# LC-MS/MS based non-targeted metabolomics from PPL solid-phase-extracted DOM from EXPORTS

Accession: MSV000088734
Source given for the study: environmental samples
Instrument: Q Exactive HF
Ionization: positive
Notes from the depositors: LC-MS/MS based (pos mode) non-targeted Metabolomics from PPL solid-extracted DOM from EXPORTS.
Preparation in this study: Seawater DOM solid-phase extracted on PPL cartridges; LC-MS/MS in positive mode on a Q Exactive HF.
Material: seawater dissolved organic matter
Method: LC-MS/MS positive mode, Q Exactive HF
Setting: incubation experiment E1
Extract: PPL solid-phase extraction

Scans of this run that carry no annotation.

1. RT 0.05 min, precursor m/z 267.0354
73.0474 [100]
91.0578 [88]
114.0735 [4]
211.0271 [6]
225.0426 [6]
227.0222 [12]
229.0015 [37]
247.0119 [5]
248.9889 [4]
250.9701 [3]
251.0052 [8]
252.9832 [25]
265.0198 [22]
267.0352 [20]

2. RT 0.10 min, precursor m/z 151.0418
67.0551 [35]
75.0268 [27]
75.0443 [32]
81.0708 [39]
91.0581 [32]
95.0860 [69]
100.9358 [54]
107.9535 [23]
109.0656 [45]
109.1014 [34]
123.0798 [39]
151.0419 [100]

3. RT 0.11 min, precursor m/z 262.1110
73.0475 [36]
81.9409 [5]
91.0580 [44]
123.0419 [7]
221.0851 [8]
239.0950 [100]

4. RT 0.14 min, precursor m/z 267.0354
73.0474 [100]
91.0579 [86]
114.0735 [4]
211.0275 [6]
225.0426 [6]
227.0222 [11]
229.0015 [33]
247.0119 [5]
248.9880 [4]
251.0047 [8]
252.9834 [26]
265.0199 [22]
267.0351 [19]

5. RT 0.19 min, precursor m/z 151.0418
67.0547 [36]
73.0474 [40]
75.0442 [52]
81.0704 [45]
91.0578 [31]
93.0545 [32]
95.0496 [31]
95.0859 [92]
100.9358 [64]
105.0700 [28]
109.0651 [43]
109.1013 [47]
151.0415 [100]

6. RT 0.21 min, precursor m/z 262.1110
73.0474 [48]
81.9034 [5]
85.0881 [5]
91.0578 [43]
97.0926 [6]
114.0737 [7]
116.0531 [7]
167.8702 [7]
168.9302 [6]
221.0839 [15]
239.0950 [100]

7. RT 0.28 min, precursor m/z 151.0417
67.0548 [29]
69.0576 [31]
73.0474 [45]
75.0442 [36]
81.0705 [51]
91.0579 [39]
93.0550 [40]
95.0861 [52]
100.9361 [76]
105.0711 [31]
109.0652 [45]
109.1017 [49]
123.0806 [34]
151.0422 [100]

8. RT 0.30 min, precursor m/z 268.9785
55.2950 [2]
56.5999 [3]
75.6840 [3]
89.8940 [3]
111.5751 [2]
128.7621 [3]
133.6244 [3]
199.7563 [3]
220.3804 [9]
268.9781 [100]

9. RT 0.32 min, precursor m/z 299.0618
86.0236 [6]
111.9810 [5]
219.7616 [20]
283.0309 [18]
296.2824 [7]
299.0614 [100]

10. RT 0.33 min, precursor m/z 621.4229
74.0970 [100]
147.1855 [11]
183.1624 [60]
185.1590 [16]

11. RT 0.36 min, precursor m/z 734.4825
56.0123 [4]
74.0970 [100]
83.9350 [4]
147.1856 [13]
164.9405 [4]
183.1622 [56]
185.1589 [48]
294.2251 [6]
303.3140 [7]
303.3482 [6]
360.3342 [4]
414.4203 [4]
424.8692 [4]

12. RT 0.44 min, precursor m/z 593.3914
74.0970 [100]
147.1854 [11]
183.1625 [54]
185.1593 [13]
236.0896 [3]

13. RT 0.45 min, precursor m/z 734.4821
74.0970 [100]
91.9868 [3]
147.1856 [17]
183.1623 [54]
184.1653 [5]
185.1593 [50]
294.2245 [6]
303.3388 [8]
674.7371 [5]

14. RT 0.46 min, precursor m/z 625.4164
65.0126 [5]
74.0970 [100]
94.0351 [6]
95.1242 [5]
147.1853 [9]
183.1622 [23]
185.1583 [31]
223.9915 [5]
276.1167 [7]
303.3231 [8]
367.1638 [6]
387.9843 [6]
537.8703 [7]

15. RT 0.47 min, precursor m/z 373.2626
74.0970 [100]
91.0577 [9]
183.1611 [11]
303.3394 [13]
315.1584 [7]
371.1289 [7]

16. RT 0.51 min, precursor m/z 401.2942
218.9838 [42]
219.9847 [8]
230.9688 [9]
240.9530 [43]
241.9541 [11]
248.9794 [5]
258.9637 [100]
259.9647 [21]
276.9743 [14]
316.9553 [7]
354.9326 [6]
372.9440 [77]
373.9452 [29]
395.9598 [6]

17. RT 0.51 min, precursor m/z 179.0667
115.0243 [10]
133.0347 [78]
138.0400 [4]
151.0452 [42]
156.0506 [100]
174.0249 [6]
174.0613 [43]
179.0652 [15]

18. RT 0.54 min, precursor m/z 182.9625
98.9782 [10]
116.9885 [23]
126.9729 [4]
134.9990 [59]
144.9832 [16]
153.0095 [30]
160.0641 [3]
162.9938 [100]
172.9782 [11]

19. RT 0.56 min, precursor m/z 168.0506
128.0193 [7]
140.0556 [10]
158.0662 [100]
162.9938 [11]
168.0502 [3]

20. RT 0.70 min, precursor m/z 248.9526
86.9932 [7]
96.9221 [16]
110.0089 [9]
128.0195 [55]
130.0168 [30]
146.0302 [11]
148.0271 [7]
184.9102 [6]
202.9206 [100]
211.9532 [12]
220.9312 [62]
225.9367 [44]
238.9411 [6]
243.9476 [20]

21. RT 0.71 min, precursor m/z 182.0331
58.9541 [12]
99.9803 [23]
102.0224 [6]
117.9908 [89]
136.0012 [100]
141.0065 [9]
159.0170 [17]

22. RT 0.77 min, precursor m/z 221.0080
64.0167 [5]
69.0706 [5]
73.0474 [28]
80.9485 [12]
82.0145 [16]
91.0581 [33]
100.0247 [53]
118.0353 [17]
123.9075 [4]
179.9813 [64]
197.9919 [100]
202.9978 [6]
216.0034 [4]
221.0081 [6]

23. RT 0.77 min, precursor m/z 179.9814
82.0144 [37]
100.0248 [100]
118.0352 [45]
121.0888 [4]
123.0405 [4]
156.9646 [3]
174.9759 [5]
179.9813 [32]

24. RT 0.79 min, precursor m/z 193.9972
74.0971 [8]
82.0143 [36]
91.1185 [5]
96.9955 [13]
100.0248 [100]
118.0351 [46]
133.9836 [5]
141.0518 [6]
150.0919 [4]
156.1021 [5]
163.9864 [6]
176.1091 [8]
179.9813 [43]
188.9915 [13]

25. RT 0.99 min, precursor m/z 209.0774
123.0917 [6]
132.0506 [9]
150.0605 [5]
160.0817 [16]
163.0866 [5]
168.0503 [6]
178.0926 [32]
186.0611 [100]
191.0812 [5]
191.1179 [10]
204.0718 [100]
209.0760 [7]

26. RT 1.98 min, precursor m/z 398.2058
74.0970 [4]
190.0482 [9]
208.0587 [29]
267.1554 [31]
285.1220 [23]
285.1658 [44]
303.1320 [100]
326.1481 [8]

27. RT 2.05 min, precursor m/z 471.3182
74.0970 [18]
84.0812 [18]
114.0917 [100]
131.1179 [21]
182.1180 [44]
196.1335 [27]
210.1129 [46]
227.1759 [42]
244.2022 [48]
340.2590 [12]
341.2064 [20]
357.2855 [20]
453.3053 [13]
471.3165 [76]

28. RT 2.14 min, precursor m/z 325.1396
114.0916 [32]
124.0757 [30]
152.1071 [31]
173.0961 [32]
176.1077 [47]
187.0753 [33]
189.0907 [35]
194.1180 [42]
261.0766 [29]
262.1067 [38]
279.1323 [54]
289.1143 [30]
307.1277 [73]
325.1383 [100]

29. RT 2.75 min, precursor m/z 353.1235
159.0807 [52]
173.0964 [63]
187.1121 [63]
199.1121 [56]
201.0912 [72]
215.1062 [67]
243.1012 [53]
261.1130 [54]
271.0974 [53]
289.1086 [89]
307.1250 [56]
317.1057 [56]
335.1178 [100]
353.1266 [93]

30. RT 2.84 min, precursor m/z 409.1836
74.0971 [88]
173.0963 [69]
185.0962 [71]
211.1115 [65]
213.0912 [54]
215.1071 [53]
239.1070 [55]
257.1173 [54]
271.0976 [59]
299.0917 [53]
299.1295 [70]
345.0970 [66]
345.1390 [64]
391.1490 [100]

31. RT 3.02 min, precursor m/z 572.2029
74.0971 [8]
199.0298 [6]
223.0654 [5]
225.0452 [4]
227.0247 [8]
241.0752 [13]
254.0467 [3]
255.0560 [10]
269.0706 [28]
272.0587 [10]
301.0613 [10]
313.0607 [100]
331.0711 [80]
354.0892 [9]

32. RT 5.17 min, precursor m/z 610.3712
74.0972 [20]
111.8847 [3]
114.0918 [28]
125.8887 [3]
150.9451 [4]
193.2441 [4]
194.1180 [8]
217.7879 [14]
302.9118 [4]
303.3215 [6]
484.2202 [4]
546.3633 [30]
574.3946 [100]
610.3704 [58]

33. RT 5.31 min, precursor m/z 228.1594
69.0705 [14]
96.0813 [5]
114.0916 [100]
132.1021 [5]
228.1585 [55]

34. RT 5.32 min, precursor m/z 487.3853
96.0812 [4]
114.0916 [100]
132.1022 [3]
197.1650 [3]
209.1647 [4]
227.1754 [9]
228.1595 [31]
245.1861 [10]
311.2328 [3]
340.2596 [6]
341.2433 [24]
358.2704 [8]
424.3170 [7]
442.3275 [19]

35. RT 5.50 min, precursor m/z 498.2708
74.0961 [3]
114.0917 [16]
228.1595 [8]
344.2309 [11]
434.2626 [9]
440.3117 [6]
462.2936 [100]
498.2705 [55]

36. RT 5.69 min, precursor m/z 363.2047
69.0706 [3]
113.0601 [3]
114.0917 [100]
148.0525 [11]
166.0631 [25]
261.1366 [6]
262.1205 [44]
279.1471 [28]
363.2036 [8]

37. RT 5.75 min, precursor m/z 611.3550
63.9292 [4]
74.0969 [4]
114.0917 [14]
228.1597 [4]
434.2616 [5]
457.3139 [16]
547.3465 [19]
575.3775 [100]
611.3544 [61]

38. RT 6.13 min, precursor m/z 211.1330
71.0498 [19]
84.0815 [9]
95.0861 [8]
107.0853 [6]
111.0445 [21]
123.0807 [100]
125.0964 [19]
151.1119 [15]
153.0911 [83]
165.1275 [15]
169.1002 [7]
183.1165 [8]
193.1210 [8]
211.1313 [77]

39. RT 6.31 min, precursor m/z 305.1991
57.0706 [4]
91.0314 [19]
108.0578 [13]
114.0916 [100]
170.1539 [3]
203.1301 [5]
204.1149 [57]
221.1415 [30]
305.2005 [8]

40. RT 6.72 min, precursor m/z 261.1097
107.0856 [6]
119.0855 [8]
145.1010 [9]
159.1161 [7]
173.0959 [8]
173.1325 [10]
187.1116 [9]
187.1477 [6]
201.1272 [8]
215.1057 [8]
215.1437 [10]
243.1003 [6]
243.1376 [6]
261.1091 [100]

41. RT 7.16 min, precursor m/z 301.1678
95.0857 [4]
114.0916 [58]
118.0420 [10]
157.1015 [3]
171.1170 [4]
183.1165 [4]
199.1120 [3]
213.1281 [4]
214.0993 [5]
227.1429 [4]
240.2323 [100]
255.1377 [5]
255.1723 [6]
283.1696 [4]

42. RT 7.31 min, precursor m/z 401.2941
74.0971 [100]
81.0706 [4]
83.0495 [5]
93.0702 [4]
95.0860 [5]
109.1009 [4]
133.1015 [4]
157.1011 [7]
159.0815 [4]
183.1623 [8]
217.7605 [16]
303.3216 [6]
365.1761 [4]
383.1834 [6]

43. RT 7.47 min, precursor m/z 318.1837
114.0916 [100]
115.0951 [53]
120.0391 [20]
121.0427 [9]
216.0962 [4]
217.0999 [8]
234.1272 [3]

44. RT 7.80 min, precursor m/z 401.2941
74.0971 [100]
107.0863 [4]
109.1021 [3]
114.0916 [4]
133.1013 [3]
149.0968 [3]
157.1008 [3]
169.1018 [3]
183.1623 [13]
211.1123 [5]
216.9060 [6]
216.9312 [14]
295.1700 [3]
303.3324 [6]

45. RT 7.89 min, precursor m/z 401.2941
74.0970 [100]
75.1003 [3]
93.0699 [3]
114.0918 [3]
147.0800 [3]
173.0957 [3]
183.1625 [11]
218.1252 [8]
303.3342 [4]

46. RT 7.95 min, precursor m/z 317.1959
114.0916 [100]
119.0860 [3]
120.0391 [17]
171.1171 [4]
183.1160 [3]
211.1486 [3]
216.0962 [8]
218.1733 [7]
271.1694 [4]
299.1637 [4]

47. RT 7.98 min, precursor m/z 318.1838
114.0916 [100]
115.0951 [56]
120.0391 [20]
121.0426 [9]
216.0960 [4]
217.0996 [8]

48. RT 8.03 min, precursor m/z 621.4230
74.0971 [100]
75.1004 [3]
147.1855 [9]
183.1624 [50]
185.1593 [13]

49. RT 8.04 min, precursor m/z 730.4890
74.0970 [100]
147.1854 [11]
183.1624 [85]
185.1596 [13]
221.0425 [5]
221.0641 [5]
292.2285 [5]
343.2834 [3]
401.2975 [4]

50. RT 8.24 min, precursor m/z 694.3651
57.0707 [12]
74.0970 [100]
219.0089 [12]
350.1636 [4]

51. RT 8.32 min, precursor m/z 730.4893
74.0971 [100]
147.1856 [12]
183.1623 [88]
185.1596 [18]
189.9069 [4]
218.0199 [15]
292.2312 [5]
303.3378 [5]
403.2940 [3]

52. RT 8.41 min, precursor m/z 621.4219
74.0971 [100]
75.1006 [4]
147.1858 [10]
183.1626 [53]
185.1595 [12]
303.3249 [7]
621.4177 [58]

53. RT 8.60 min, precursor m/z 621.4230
74.0970 [100]
147.1856 [9]
183.1625 [47]
185.1591 [13]
217.7895 [11]
303.3309 [4]

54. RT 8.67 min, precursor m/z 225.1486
81.0701 [4]
83.0492 [8]
95.0856 [4]
107.0855 [3]
109.1015 [6]
127.0755 [5]
169.0853 [5]
169.1007 [7]
183.1165 [5]
197.1330 [4]
207.1173 [4]
207.1375 [4]
209.1163 [4]
225.1478 [100]

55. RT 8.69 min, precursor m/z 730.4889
74.0971 [100]
147.1857 [12]
183.1623 [75]
185.1597 [14]
221.1301 [8]
292.2299 [5]

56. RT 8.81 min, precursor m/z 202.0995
57.0706 [25]
82.0657 [6]
85.0654 [14]
118.0421 [100]
202.0994 [59]

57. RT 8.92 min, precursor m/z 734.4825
74.0971 [100]
147.1850 [11]
183.1623 [48]
185.1595 [41]
220.0903 [18]
303.3148 [7]
403.2833 [7]
486.3182 [6]
617.0201 [6]
622.0629 [6]

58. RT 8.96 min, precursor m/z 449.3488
57.0706 [12]
74.0970 [97]
209.1290 [4]
293.1845 [5]
302.1861 [9]
376.2594 [100]

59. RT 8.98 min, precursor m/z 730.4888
74.0971 [100]
147.1859 [11]
183.1624 [71]
185.1587 [13]
223.9367 [4]

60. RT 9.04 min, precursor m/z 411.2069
55.9351 [100]
71.9300 [45]
72.9378 [68]
90.9482 [84]
113.9766 [37]
127.9922 [20]
129.9713 [40]
131.9869 [57]
133.9662 [20]
142.0077 [20]
147.9822 [27]
151.9768 [60]
249.0783 [52]
272.0949 [21]
